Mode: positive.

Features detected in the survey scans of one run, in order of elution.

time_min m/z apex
17.43 633.620 4.2e1
17.43 508.488 3.8e1
17.43 479.429 1.5e1
17.44 655.587 3.8e1
17.44 506.470 2.6e1
17.44 473.354 1.8e1
17.44 619.458 1.6e1
17.44 438.377 1.6e1
17.45 669.619 4.2e1
17.45 587.519 3.6e1
17.45 726.470 3.1e1
17.45 542.433 2.3e1
17.45 497.478 1.8e1
17.45 863.614 1.6e1
17.45 920.736 1.0e1
17.45 565.551 5.1e1
17.45 401.293 4.2e1
17.45 643.595 3.6e1
17.45 445.317 3.5e1
17.45 833.476 3.4e1
17.45 533.478 3.2e1
17.45 788.465 2.6e1
17.45 714.663 2.5e1
17.45 689.533 2.4e1
17.45 516.451 1.7e1
17.45 419.329 1.5e1
17.45 424.351 1.5e1
17.46 357.266 5.0e1
17.46 556.578 3.1e1
17.46 709.528 2.7e1
17.46 754.717 1.9e1
17.47 642.583 4.5e1
17.47 705.695 2.8e1
17.47 555.567 2.5e1
17.47 626.658 2.3e1
17.47 147.938 1.6e1
17.48 666.678 5.1e1
17.48 623.625 4.7e1
17.48 628.566 4.5e1
17.48 577.548 4.3e1
